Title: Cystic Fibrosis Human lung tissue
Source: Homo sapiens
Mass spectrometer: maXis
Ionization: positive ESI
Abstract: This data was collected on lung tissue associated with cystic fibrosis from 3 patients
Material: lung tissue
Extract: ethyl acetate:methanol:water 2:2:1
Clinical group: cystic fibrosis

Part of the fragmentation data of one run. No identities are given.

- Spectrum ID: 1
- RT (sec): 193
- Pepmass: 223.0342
m/z | Relative
150.037 | 5
207.001 | 64
208.010 | 35
223.035 | 100

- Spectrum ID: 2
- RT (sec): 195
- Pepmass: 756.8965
m/z | Relative
296.211 | 100
296.711 | 24
297.213 | 18
325.183 | 5
434.308 | 8
755.353 | 5
756.899 | 5

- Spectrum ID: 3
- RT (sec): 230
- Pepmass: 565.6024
m/z | Relative
102.055 | 5
104.054 | 5
129.102 | 33
130.088 | 7
147.110 | 5
185.090 | 7
213.084 | 15
215.137 | 6
226.117 | 8
240.133 | 10
244.129 | 7
262.137 | 8
344.124 | 4
355.158 | 4
387.186 | 5
409.205 | 7
415.160 | 5
565.603 | 100

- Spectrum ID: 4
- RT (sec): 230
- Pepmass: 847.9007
m/z | Relative
129.103 | 29
130.106 | 7
226.117 | 11
227.067 | 8
240.127 | 5
244.129 | 23
245.127 | 6
355.160 | 11
373.166 | 6
409.204 | 8
470.228 | 5
537.297 | 6
585.257 | 5
661.818 | 7
666.335 | 6
774.848 | 5
783.851 | 6
847.903 | 100

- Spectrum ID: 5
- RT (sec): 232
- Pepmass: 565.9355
m/z | Relative
102.056 | 10
129.102 | 42
147.110 | 10
185.090 | 7
201.082 | 8
213.084 | 13
215.139 | 6
219.080 | 6
226.116 | 13
240.134 | 13
243.128 | 6
244.127 | 12
262.137 | 9
344.125 | 8
355.160 | 8
409.206 | 14
537.305 | 8
565.935 | 100

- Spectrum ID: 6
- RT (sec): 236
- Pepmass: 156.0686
m/z | Relative
102.043 | 6
114.041 | 14
115.049 | 8
121.048 | 5
122.055 | 6
123.065 | 3
130.069 | 3
156.069 | 100

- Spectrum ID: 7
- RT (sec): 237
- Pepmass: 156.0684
m/z | Relative
102.042 | 8
109.047 | 11
114.042 | 6
115.047 | 12
122.055 | 11
127.049 | 6
130.069 | 7
154.061 | 7
156.068 | 100

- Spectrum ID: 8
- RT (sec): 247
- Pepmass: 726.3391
m/z | Relative
120.080 | 6
129.103 | 37
130.107 | 7
226.117 | 18
240.132 | 16
244.128 | 17
277.151 | 5
294.179 | 11
344.128 | 9
373.176 | 7
405.209 | 6
415.163 | 6
416.168 | 5
458.695 | 7
544.208 | 9
585.243 | 5
724.364 | 6
726.341 | 100

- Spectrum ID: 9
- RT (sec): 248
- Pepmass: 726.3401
m/z | Relative
129.104 | 65
201.085 | 8
213.087 | 9
226.117 | 24
240.130 | 16
244.128 | 17
245.129 | 6
258.144 | 7
294.179 | 19
331.158 | 11
344.123 | 6
355.165 | 6
415.161 | 5
526.191 | 7
544.217 | 11
640.284 | 6
657.281 | 6
726.342 | 100

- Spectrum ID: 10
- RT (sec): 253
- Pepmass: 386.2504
m/z | Relative
98.095 | 4
116.071 | 8
116.107 | 9
158.117 | 25
386.250 | 100

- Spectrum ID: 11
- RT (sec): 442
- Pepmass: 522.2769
m/z | Relative
98.990 | 3
124.999 | 5
184.072 | 100
185.076 | 6
337.267 | 5
520.339 | 21

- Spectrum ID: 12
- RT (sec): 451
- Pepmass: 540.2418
m/z | Relative
104.108 | 55
146.980 | 48
184.072 | 65
200.948 | 10
337.268 | 24
338.267 | 14
440.218 | 10
479.169 | 14
483.246 | 100
484.257 | 16

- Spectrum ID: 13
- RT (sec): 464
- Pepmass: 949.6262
m/z | Relative
104.109 | 11
184.071 | 45
313.278 | 4
459.240 | 4
460.254 | 3
478.327 | 7
479.336 | 3
496.339 | 100
496.437 | 2
497.343 | 32
498.258 | 4
498.345 | 7
518.320 | 13
519.331 | 2

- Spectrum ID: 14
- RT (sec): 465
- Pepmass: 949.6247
m/z | Relative
104.108 | 8
184.073 | 30
185.076 | 3
258.105 | 3
313.272 | 2
478.328 | 8
496.339 | 100
497.341 | 31
498.346 | 5
499.350 | 2
518.324 | 10
519.329 | 8

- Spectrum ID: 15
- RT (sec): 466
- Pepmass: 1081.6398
m/z | Relative
104.109 | 13
105.111 | 5
459.245 | 10
460.259 | 5
461.247 | 4
496.348 | 5
510.354 | 4
518.321 | 100
519.325 | 25
520.324 | 3
932.521 | 4
1013.651 | 18
1014.647 | 14
1015.662 | 5
1081.641 | 25

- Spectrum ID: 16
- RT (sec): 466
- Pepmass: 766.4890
m/z | Relative
104.108 | 29
105.112 | 3
146.984 | 3
184.071 | 3
313.273 | 2
459.247 | 51
460.250 | 15
461.250 | 3
518.320 | 100
519.323 | 32
520.328 | 10
521.321 | 3
628.543 | 3
762.974 | 4
763.471 | 6
763.968 | 3

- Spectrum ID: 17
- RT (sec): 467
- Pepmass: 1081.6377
m/z | Relative
104.108 | 18
105.111 | 7
459.242 | 13
460.262 | 8
518.319 | 100
519.321 | 42
520.330 | 12
1013.653 | 24
1014.655 | 13
1015.642 | 5
1016.626 | 5
1081.638 | 34

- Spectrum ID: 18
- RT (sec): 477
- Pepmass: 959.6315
m/z | Relative
104.107 | 21
184.073 | 38
185.076 | 6
258.117 | 6
339.286 | 13
463.211 | 5
480.316 | 11
482.359 | 33
483.360 | 10
485.261 | 5
504.337 | 8
518.323 | 5
522.353 | 100
523.358 | 32
524.278 | 9
524.366 | 7
544.336 | 17
545.335 | 10

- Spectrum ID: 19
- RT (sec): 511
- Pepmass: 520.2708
m/z | Relative
104.109 | 29
125.000 | 7
184.073 | 100
341.299 | 5
506.354 | 12

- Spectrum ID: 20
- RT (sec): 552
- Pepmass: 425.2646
m/z | Relative
144.102 | 25
369.311 | 31
425.267 | 100

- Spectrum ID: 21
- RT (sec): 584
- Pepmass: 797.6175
m/z | Relative
125.002 | 5
146.983 | 6
184.073 | 100
185.075 | 16
606.561 | 4
794.593 | 7
795.476 | 7
797.617 | 23

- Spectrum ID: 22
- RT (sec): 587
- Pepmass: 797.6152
m/z | Relative
125.002 | 6
146.982 | 5
184.072 | 100
185.075 | 13
793.592 | 7
794.579 | 8

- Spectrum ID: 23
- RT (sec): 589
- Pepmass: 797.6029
m/z | Relative
184.073 | 100
185.077 | 11
793.598 | 7
794.603 | 8

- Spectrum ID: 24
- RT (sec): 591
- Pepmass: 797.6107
m/z | Relative
146.982 | 4
184.073 | 100
185.077 | 10
654.551 | 2
793.591 | 3
794.586 | 4
795.596 | 4
797.618 | 13

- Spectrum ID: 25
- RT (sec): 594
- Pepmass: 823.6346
m/z | Relative
146.980 | 14
162.956 | 5
184.072 | 100
185.073 | 6
349.203 | 8
819.596 | 11
820.574 | 6
820.623 | 9
823.631 | 19

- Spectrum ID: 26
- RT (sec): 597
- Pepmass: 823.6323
m/z | Relative
146.981 | 8
184.073 | 100
185.076 | 6
186.080 | 6
754.537 | 9
819.592 | 6
820.602 | 6
821.638 | 5
823.632 | 18

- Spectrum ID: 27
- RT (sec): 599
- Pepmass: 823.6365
m/z | Relative
146.982 | 11
184.072 | 100
185.072 | 5
186.074 | 6
754.542 | 8
807.554 | 6
819.598 | 16
820.600 | 9
823.632 | 17

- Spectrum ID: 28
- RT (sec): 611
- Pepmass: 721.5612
m/z | Relative
125.003 | 6
135.115 | 5
174.950 | 9
184.073 | 100
185.075 | 14
378.910 | 6
577.513 | 22
578.523 | 14
718.569 | 12
719.568 | 11
721.554 | 15

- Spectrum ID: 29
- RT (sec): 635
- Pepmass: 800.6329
m/z | Relative
124.998 | 3
146.981 | 4
184.072 | 100
185.075 | 15
186.076 | 6
790.556 | 2
796.613 | 23
797.623 | 25
798.624 | 16
800.626 | 4

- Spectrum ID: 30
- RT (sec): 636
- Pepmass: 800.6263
m/z | Relative
125.003 | 3
146.983 | 3
164.006 | 2
184.073 | 100
185.076 | 13
186.073 | 9
601.514 | 2
621.487 | 2
790.576 | 3
796.618 | 17
797.616 | 27
798.621 | 7
